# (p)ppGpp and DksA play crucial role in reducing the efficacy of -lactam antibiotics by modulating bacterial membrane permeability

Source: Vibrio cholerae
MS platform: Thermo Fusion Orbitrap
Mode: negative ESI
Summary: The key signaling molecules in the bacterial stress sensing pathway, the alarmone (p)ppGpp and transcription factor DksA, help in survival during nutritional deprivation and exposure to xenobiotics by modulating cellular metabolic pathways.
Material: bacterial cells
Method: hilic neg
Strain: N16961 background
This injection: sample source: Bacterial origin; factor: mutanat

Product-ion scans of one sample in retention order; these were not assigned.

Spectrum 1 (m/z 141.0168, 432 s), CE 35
59.014 100

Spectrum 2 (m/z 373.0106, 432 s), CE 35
59.014 66
127.001 100
141.017 75
209.004 5

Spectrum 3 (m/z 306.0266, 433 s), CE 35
59.014 100
60.017 21
141.017 47
142.020 26

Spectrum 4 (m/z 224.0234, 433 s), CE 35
59.014 100
60.017 38
141.016 12
142.020 14

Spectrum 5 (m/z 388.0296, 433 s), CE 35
59.014 77
60.017 11
141.017 100
142.020 35

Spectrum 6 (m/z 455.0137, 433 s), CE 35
59.014 49
127.001 100
141.017 98
209.004 13
223.020 8
291.007 7

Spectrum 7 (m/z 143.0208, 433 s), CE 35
59.014 100
60.017 20
61.018 38
99.006 5

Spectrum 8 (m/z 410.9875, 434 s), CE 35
59.014 43
141.016 68
246.981 100
328.984 13

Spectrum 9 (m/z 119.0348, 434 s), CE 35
59.014 100

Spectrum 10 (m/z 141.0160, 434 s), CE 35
59.014 100

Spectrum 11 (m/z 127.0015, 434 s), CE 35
59.014 100

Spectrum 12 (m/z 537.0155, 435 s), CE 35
59.014 29
127.001 77
141.016 100
209.004 16
223.020 13
291.007 21
305.023 11

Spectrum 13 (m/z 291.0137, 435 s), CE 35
59.014 100
127.001 75
141.016 35

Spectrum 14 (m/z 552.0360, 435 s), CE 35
59.014 28
141.017 100
142.020 23
223.020 14
224.023 6
246.981 9
305.023 11
306.026 7
328.984 7

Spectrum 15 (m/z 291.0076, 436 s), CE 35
59.014 100
127.001 75
141.017 36

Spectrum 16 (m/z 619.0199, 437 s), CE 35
59.014 27
127.001 59
141.017 100
209.004 12
223.020 14
291.007 23
305.023 18
373.010 8

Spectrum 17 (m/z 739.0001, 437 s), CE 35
59.014 16
141.016 49
246.981 100
270.942 4
328.984 65
352.945 6
410.987 61
492.990 11

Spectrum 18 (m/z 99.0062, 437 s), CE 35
59.013 100

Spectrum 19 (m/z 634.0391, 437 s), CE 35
59.014 26
141.017 100
142.020 21
223.020 14
224.023 6
246.981 10
305.023 18
306.026 12
328.984 7
387.026 5
388.029 5
410.987 4

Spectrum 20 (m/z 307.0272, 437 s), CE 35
59.014 100
60.017 11
61.018 23
141.016 43
142.020 11
143.021 27

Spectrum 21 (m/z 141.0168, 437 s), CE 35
59.014 100

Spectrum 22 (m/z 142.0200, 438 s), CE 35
59.014 100
60.017 21

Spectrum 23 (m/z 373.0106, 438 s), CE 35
59.014 64
127.001 100
141.016 75
209.004 5

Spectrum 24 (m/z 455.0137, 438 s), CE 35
59.014 48
127.001 98
141.017 100
209.004 12
223.020 8
291.007 7

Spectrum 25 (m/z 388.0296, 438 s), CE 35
59.014 74
60.017 11
141.017 100
142.020 36

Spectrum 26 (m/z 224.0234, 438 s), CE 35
59.014 100
60.017 35
141.016 10
142.020 12

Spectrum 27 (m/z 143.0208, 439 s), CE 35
59.014 100
60.017 22
61.018 41
99.006 6

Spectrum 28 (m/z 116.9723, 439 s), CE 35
59.014 100
61.234 5
63.111 5
63.758 5
106.716 5
110.742 5
114.137 5

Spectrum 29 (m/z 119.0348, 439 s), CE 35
59.014 100

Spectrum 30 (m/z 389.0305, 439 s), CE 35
59.014 77
60.017 7
61.018 10
141.016 100
142.020 18
143.021 27
